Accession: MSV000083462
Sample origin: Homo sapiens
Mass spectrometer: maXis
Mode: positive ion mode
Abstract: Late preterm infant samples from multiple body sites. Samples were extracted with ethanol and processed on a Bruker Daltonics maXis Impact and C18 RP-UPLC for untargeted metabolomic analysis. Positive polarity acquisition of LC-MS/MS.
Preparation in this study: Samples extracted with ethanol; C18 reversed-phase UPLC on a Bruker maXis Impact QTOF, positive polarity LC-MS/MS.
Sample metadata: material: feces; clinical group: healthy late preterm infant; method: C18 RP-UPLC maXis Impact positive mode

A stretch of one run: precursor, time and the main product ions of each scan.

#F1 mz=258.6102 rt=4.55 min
105.036;100
215.028;66
197.018;43
163.080;37
179.006;22
160.996;11
106.039;10
216.032;5
95.051;4
211.032;4
164.082;4
233.039;3
133.018;3
77.039;3
229.044;3

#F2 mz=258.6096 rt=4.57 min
105.036;100
215.028;49
163.080;28
197.017;27
179.006;17
106.039;9
160.995;7
95.052;5
198.021;5
211.032;4
77.039;4
216.030;4
233.038;3
229.044;3

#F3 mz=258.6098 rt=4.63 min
215.028;100
105.036;93
197.017;72
179.006;41
163.080;32
160.995;15
106.039;8
233.039;8
216.033;8
198.020;7
162.118;6
85.030;5
95.051;5
180.009;4
164.082;4
191.063;4
131.006;3

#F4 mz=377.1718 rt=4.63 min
258.108;100
215.028;72
295.093;52
197.017;36
313.104;28
179.006;25
105.036;25
197.088;22
209.074;12
206.094;12
191.063;10
277.083;9
145.074;8
160.994;8
296.096;6
163.078;6
216.031;6
233.039;5
259.112;5
255.061;5
314.108;5
319.057;4
154.079;4
207.060;3
198.022;3

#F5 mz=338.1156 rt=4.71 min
338.117;100
215.026;54
163.079;51
119.090;42
149.064;39
285.071;35
105.037;33
105.069;30
109.067;29
131.089;26
149.099;24
287.129;24

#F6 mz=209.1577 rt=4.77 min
105.036;100
149.062;39
95.051;11
77.040;10

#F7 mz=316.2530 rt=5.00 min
149.062;100
105.035;44
85.029;14
150.065;11
106.037;4
316.252;3

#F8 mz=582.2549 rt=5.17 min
582.253;100
523.220;78
463.199;65
403.177;37
579.352;34
567.233;31
297.124;27
201.130;22
509.223;19
285.126;17
568.231;17
464.200;16
267.158;16
524.226;15
580.358;14
284.118;13
299.139;13
159.119;11
143.086;11
321.172;11
337.109;10
343.157;10
298.131;9
287.142;9
510.229;9
267.114;9
440.195;8
569.239;8

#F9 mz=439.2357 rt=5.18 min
439.235;100
436.281;39
437.260;15
163.079;8
149.061;8
211.097;7
215.024;6
437.219;6
251.129;6
155.111;6
195.100;6
159.120;5
267.125;5
123.082;5
145.103;4
107.083;4
127.077;4
437.179;4
131.084;4
175.112;4
111.082;3
245.137;3

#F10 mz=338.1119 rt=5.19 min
338.111;100
105.034;52
107.088;38
109.067;34
93.071;31
131.005;25
133.102;24
289.138;24
215.022;23
336.222;19
247.091;19
149.099;19
151.009;18
149.064;18
197.018;17
99.081;16
271.126;16
153.092;15

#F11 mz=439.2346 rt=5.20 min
439.235;100
436.280;39
437.284;16
437.259;14
149.060;7
125.096;5
233.082;5
211.095;5
135.120;5
215.029;5
437.221;4
121.096;4
229.146;4
135.080;4
91.054;4
213.129;4
160.046;4
131.086;4
133.103;3
157.101;3
249.148;3
267.124;3
123.046;3
106.068;3
147.078;3

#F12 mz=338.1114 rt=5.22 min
338.110;100
105.034;72
336.224;46
285.063;31
149.058;30
215.025;25
119.087;23
145.101;20
133.101;19
229.072;18
121.103;17
109.065;16
159.079;16
145.068;15
247.097;15
